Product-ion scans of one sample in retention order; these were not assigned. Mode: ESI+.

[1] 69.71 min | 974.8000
         ProductMz Relative intensity
           957.937                100
           956.954                 58
           653.682                 45
           652.698                 65
           651.719                 27
           629.699                 15
           628.707                 25
           627.675                 18
           626.680                 18
           625.672                 13

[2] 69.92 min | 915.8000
         ProductMz Relative intensity
           898.891                 72
           898.029                100
           897.156                 38
           881.010                 19
           880.276                 24
           858.016                 22
           855.813                 56
           803.186                 67
           601.753                 18
           575.784                 23

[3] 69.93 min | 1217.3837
         ProductMz Relative intensity
          1201.461                 25
          1200.604                 25
           656.511                 14
           371.372                 39
           370.294                 38
           369.284                100
           297.234                 17
           296.232                 37
           295.260                 94
           281.131                 52

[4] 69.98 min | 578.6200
         ProductMz Relative intensity
           265.405                100

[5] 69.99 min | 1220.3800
         ProductMz Relative intensity
          1202.369                100
           610.662                 48
           609.571                 59
           371.205                 54
           370.225                 90
           369.253                 49
           297.255                 43
           295.251                 62
           283.249                 45
           281.182                 37

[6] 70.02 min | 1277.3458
         ProductMz Relative intensity
           505.171                 33
           504.226                 31
           503.263                 42
           431.164                 52
           430.138                 32
           429.139                 87
           356.184                 45
           355.156                100
           341.047                 31
           281.037                 57

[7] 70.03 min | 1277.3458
         ProductMz Relative intensity
          1260.477                 27
           504.289                 42
           503.220                 43
           430.190                 46
           429.159                 94
           356.107                 29
           355.118                100
           341.124                 42
           282.040                 18
           281.154                 46

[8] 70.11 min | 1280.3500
         ProductMz Relative intensity
          1263.337                 74
           505.223                 78
           431.231                 75
           430.246                 70
           429.167                 71
           357.176                100
           356.166                 66
           355.165                 92
           282.082                 50
           281.110                 55

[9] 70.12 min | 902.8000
         ProductMz Relative intensity
           885.933                100
           884.964                  5
           867.924                  6
           623.605                 10
           621.578                  5
           605.624                 15
           604.659                 23
           603.668                 27
           602.624                 22
           601.632                 14

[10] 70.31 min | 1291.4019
         ProductMz Relative intensity
           683.711                 11
           371.160                 37
           370.171                 37
           369.130                100
           297.228                 29
           296.085                 31
           295.107                 70
           283.204                 11
           282.176                 15
           281.107                 42

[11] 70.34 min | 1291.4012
         ProductMz Relative intensity
          1273.371                  7
           684.536                 11
           683.824                  7
           681.716                  8
           638.709                 11
           370.141                 38
           369.110                100
           296.231                 16
           295.104                 68
           281.090                 45

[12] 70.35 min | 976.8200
         ProductMz Relative intensity
           959.957                100
           958.973                 58
           676.757                 17
           655.684                 42
           654.665                 50
           653.687                 22
           630.696                 14
           628.654                 13
           627.662                 14
           626.651                 15

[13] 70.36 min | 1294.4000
         ProductMz Relative intensity
           683.600                 56
           668.060                 27
           446.273                 37
           371.270                100
           370.274                 55
           369.284                 27
           297.183                 27
           296.284                 32
           295.182                 58
           281.003                 26

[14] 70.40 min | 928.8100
         ProductMz Relative intensity
           911.962                100
           911.056                 15
           893.991                  6
           671.676                  8
           645.691                  9
           630.667                  8
           629.701                 11
           628.685                 11
           604.718                  6
           599.668                  7

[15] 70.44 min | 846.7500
         ProductMz Relative intensity
           829.893                 83
           811.904                 15
           601.664                 35
           579.651                 10
           577.641                 17
           575.642                 84
           573.608                100
           551.655                 33
           549.600                 61
           547.611                 39

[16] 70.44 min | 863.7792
         ProductMz Relative intensity
           846.910                100
           590.658                 41
           589.591                 32
           578.603                 21
           577.686                 28
           576.583                 29
           566.679                 23
           565.599                 33
           564.650                 40
           563.632                 22

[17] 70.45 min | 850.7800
         ProductMz Relative intensity
           833.928                 49
           605.698                 27
           579.683                 79
           578.693                 63
           577.667                100
           576.674                 73
           575.662                 21
           551.644                 92
           550.663                 93
           549.726                 30

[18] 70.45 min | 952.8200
         ProductMz Relative intensity
           935.930                100
           934.961                 29
           655.675                 10
           654.663                 12
           653.664                 17
           652.657                 16
           651.677                  5
           603.657                 10
           602.649                 12
           601.660                  6

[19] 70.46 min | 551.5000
         ProductMz Relative intensity
           266.296                 12
           265.328                 11
           240.229                  9
           239.262                100
           238.289                 13
           237.291                 12
           221.249                 11
           211.243                  8
           137.148                 12
           123.132                 12

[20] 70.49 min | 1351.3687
         ProductMz Relative intensity
           504.221                 21
           503.236                 41
           431.210                 31
           430.196                 46
           429.154                100
           357.151                 22
           356.152                 34
           355.114                 94
           341.164                 51
           281.117                 29

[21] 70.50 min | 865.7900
         ProductMz Relative intensity
           848.862                 28
           848.001                 82
           809.917                100
           807.760                 28
           614.721                 61
           553.598                 41
           535.558                 27
           526.400                 21
           525.664                 25
           313.369                 22

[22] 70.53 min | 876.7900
         ProductMz Relative intensity
           859.891                 66
           605.674                 61
           604.699                 51
           603.718                 25
           602.677                 10
           579.685                  6
           578.641                  7
           577.627                100
           576.649                 98
           575.675                 29

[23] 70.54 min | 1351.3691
         ProductMz Relative intensity
          1318.371                 20
           504.278                 18
           503.166                 41
           430.114                 30
           429.250                100
           356.185                 24
           355.244                 56
           341.150                 40
           325.144                 12
           281.188                 22

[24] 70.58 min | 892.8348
         ProductMz Relative intensity
           875.928                 57
           874.927                100
           857.978                 46
           832.930                 23
           636.783                 33
           619.726                 28
           612.578                 16
           597.675                 24
           577.664                 39
           551.480                 16

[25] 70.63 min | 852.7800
         ProductMz Relative intensity
           835.975                 35
           581.617                 25
           580.623                 31
           579.600                 94
           578.621                100
           577.630                 76
           554.627                 40
           553.630                 46
           552.582                 39
           551.617                 28

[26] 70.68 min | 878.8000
         ProductMz Relative intensity
           861.971                100
           605.704                 51
           604.683                 71
           603.681                 46
           581.721                 24
           580.704                 43
           579.672                 68
           578.661                 72
           577.689                 51
           576.671                 23

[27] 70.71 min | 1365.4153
         ProductMz Relative intensity
          1348.761                  7
           739.819                  9
           441.345                  5
           371.152                 36
           370.276                 24
           369.173                100
           297.174                 18
           295.151                 34
           282.076                  6
           281.084                 49

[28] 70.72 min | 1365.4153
         ProductMz Relative intensity
           888.403                  7
           718.794                  7
           444.362                  6
           443.431                 10
           370.236                 33
           369.215                100
           296.176                 14
           295.194                 49
           282.228                 13
           281.213                 28

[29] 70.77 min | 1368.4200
         ProductMz Relative intensity
          1350.458                 20
           372.178                 23
           371.183                 56
           370.155                 67
           369.162                100
           297.213                 24
           296.207                 25
           295.145                 76
           282.116                 18
           281.136                 46

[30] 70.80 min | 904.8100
         ProductMz Relative intensity
           887.945                100
           869.957                 10
           623.664                 10
           607.638                 17
           606.642                 30
           605.625                 63
           604.642                 83
           603.650                 55
           602.661                 20
           601.670                  7

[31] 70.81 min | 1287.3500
         ProductMz Relative intensity
          1269.738                 27
          1269.053                 51
          1226.931                 25
           711.872                 27
           680.793                100
           678.776                 26
           676.729                 32
           654.481                 21
           652.772                 26
           636.739                 28

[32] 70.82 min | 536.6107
         ProductMz Relative intensity
           519.207                100

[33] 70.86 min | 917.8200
         ProductMz Relative intensity
           901.063                 63
           900.001                100
           882.896                 23
           633.797                 21
           619.461                 20
           618.616                 61
           617.761                 37
           604.779                 24
           602.706                 23
           577.230                 20

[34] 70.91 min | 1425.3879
         ProductMz Relative intensity
          1393.820                 22
           505.207                 27
           503.239                 56
           431.274                 46
           430.214                 55
           429.203                100
           356.239                 41
           355.198                 90
           341.155                 26
           325.074                 18

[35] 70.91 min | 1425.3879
         ProductMz Relative intensity
          1392.336                 19
           504.204                 33
           503.221                 51
           430.160                 63
           429.161                100
           356.139                 25
           355.158                 71
           342.060                 14
           341.128                 47
           327.048                 12

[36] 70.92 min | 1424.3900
         ProductMz Relative intensity
          1391.522                  5
          1390.842                  5
           503.140                 54
           429.148                100
           415.274                  8
           369.220                  6
           355.134                 79
           341.116                 33
           327.094                  7
           325.131                 14

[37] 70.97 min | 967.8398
         ProductMz Relative intensity
           951.863                 11
           951.020                 71
           950.169                100
           949.327                 52
           933.076                 13
           910.135                 12
           856.077                 12
           653.805                 11
           601.446                 11
           577.595                 11

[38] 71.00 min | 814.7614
         ProductMz Relative intensity
           797.803                 16
           796.885                 83
           758.880                  5
           757.035                 13
           754.893                  7
           586.740                  5
           530.694                  7
           504.600                  5
           185.128                 12
           184.084                100

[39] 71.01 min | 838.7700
         ProductMz Relative intensity
           821.910                 25
           579.681                 41
           578.693                 33
           565.669                100
           564.690                 80
           553.693                 24
           552.664                 24
           551.664                 26
           539.654                 37
           538.676                 38

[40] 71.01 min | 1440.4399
         ProductMz Relative intensity
          1422.456                 12
           835.795                  4
           815.837                  3
           443.301                  7
           371.250                 26
           370.289                 25
           369.269                100
           355.279                  4
           296.139                  8
           295.108                 19

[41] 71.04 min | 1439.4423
         ProductMz Relative intensity
          1229.285                  5
           961.835                  7
           814.614                  4
           665.328                  4
           517.134                  6
           443.245                  5
           370.177                 23
           369.119                100
           296.337                  4
           295.099                 13

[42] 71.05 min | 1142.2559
         ProductMz Relative intensity
          1126.157                 47
          1125.241                100
          1111.207                 34
          1108.200                 17
          1097.133                 19
          1029.159                 20
          1023.142                 31
           876.453                 36
           787.992                 31
           532.364                 24

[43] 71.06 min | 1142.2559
         ProductMz Relative intensity
          1126.343                 22
          1124.363                100
          1096.349                 20
          1086.039                 16
          1083.299                 18
          1056.175                 24
           952.115                 20
           888.094                 16
           739.741                 18
           532.672                 17

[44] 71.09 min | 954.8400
         ProductMz Relative intensity
           938.001                100
           937.034                 29
           919.993                  5
           657.758                  5
           655.726                 21
           654.761                 19
           653.737                  6
           605.704                  9
           604.702                 12
           603.717                  5

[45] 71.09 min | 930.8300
         ProductMz Relative intensity
           913.970                100
           913.075                 10
           657.668                  7
           656.687                 10
           631.650                  9
           630.661                 12
           629.640                 12
           628.642                  8
           580.655                  9
           579.629                  8

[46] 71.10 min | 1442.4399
         ProductMz Relative intensity
          1442.455                 47
           860.045                 22
           811.007                 27
           403.111                 23
           372.430                 45
           371.290                 91
           370.178                 82
           369.298                100
           297.252                 22
           295.199                 61

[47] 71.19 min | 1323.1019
         ProductMz Relative intensity
          1305.598                100
          1264.418                 47
           740.653                 57
           738.706                 44
           724.765                 70
           715.603                 53
           713.013                 52
           711.802                 93
           697.771                 98
           696.716                 50

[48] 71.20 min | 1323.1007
         ProductMz Relative intensity
          1305.356                 87
          1263.669                 49
           739.747                 67
           738.736                 38
           716.747                 51
           711.847                 82
           695.637                 35
           599.937                 42
           537.760                 92
           536.804                100

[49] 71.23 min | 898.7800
         ProductMz Relative intensity
           882.561                  3
           881.869                100
           863.888                  6
           625.670                 11
           603.634                  7
           601.648                 38
           599.628                 38
           577.630                 29
           575.592                  3
           551.614                  4

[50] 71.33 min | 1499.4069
         ProductMz Relative intensity
          1466.391                 27
           504.197                 23
           503.166                 61
           430.187                 43
           429.129                100
           369.205                 10
           356.106                 26
           355.127                 84
           342.138                 19
           341.070                 40

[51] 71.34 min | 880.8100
         ProductMz Relative intensity
           863.970                 34
           607.665                 38
           606.665                 55
           605.690                 37
           604.688                 11
           581.682                 59
           580.668                100
           579.665                 79
           578.711                 34
           577.695                  9

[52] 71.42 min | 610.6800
         ProductMz Relative intensity
           592.884                  7
           591.958                100

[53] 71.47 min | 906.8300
         ProductMz Relative intensity
           890.000                 64
           889.015                  6
           625.592                 10
           609.734                 12
           608.667                 21
           607.681                 74
           606.702                100
           605.668                 81
           604.661                 51
           603.670                 23

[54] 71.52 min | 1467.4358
         ProductMz Relative intensity
          1449.422                100
          1386.461                 80
          1310.427                 44
          1217.354                 66
          1201.410                 54
          1199.072                 67
          1197.000                 66
          1062.345                 59
           858.704                 45
           840.814                 51

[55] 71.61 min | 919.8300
         ProductMz Relative intensity
           903.076                 63
           902.190                 43
           863.989                100
           807.826                 20
           620.622                 35
           619.775                 56
           618.776                 23
           604.655                 27
           603.748                 25
           581.657                 19

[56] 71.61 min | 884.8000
         ProductMz Relative intensity
           867.979                100
           867.105                 19
           627.666                 15
           626.768                 10
           602.688                 13
           601.664                 10
           600.675                 14
           599.745                  8
           587.704                  8
           561.735                 12

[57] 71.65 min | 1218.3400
         ProductMz Relative intensity
           610.677                 49
           609.674                100
           608.671                 51
           591.662                  2
           296.331                  3

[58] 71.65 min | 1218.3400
         ProductMz Relative intensity
           610.794                 47
           609.858                100
           608.936                 56

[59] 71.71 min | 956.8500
         ProductMz Relative intensity
           940.023                100
           939.048                 30
           922.050                  6
           683.777                  9
           682.798                  9
           658.773                  5
           657.766                 17
           656.756                 14
           655.746                  7
           578.707                  6

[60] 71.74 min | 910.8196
         ProductMz Relative intensity
           893.883                100
           653.670                  2
           651.670                  6
           625.603                  2
           613.726                  7
           611.656                  7
           589.631                  9
           587.670                  2
           563.633                 14
           561.625                 15

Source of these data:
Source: Mus musculus; MERS coronavirus
Mass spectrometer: LTQ Orbitrap Velos
Preparation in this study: MPLEx chloroform/methanol extraction of lung homogenate; lipid (organic) phase analysed by LC-MS/MS on an LTQ Orbitrap Velos, positive mode, HSS T3 column.
Material: lung
Dose: 5x10^4 pfu
Method: lipidomics LC-MS/MS positive mode, LTQ Orbitrap Velos, HSS T3
Treatment: icMERS-CoV MA1 infection, 5x10^4 pfu
Time: day 2
Strain: C57BL/6J-hDPP4
Project: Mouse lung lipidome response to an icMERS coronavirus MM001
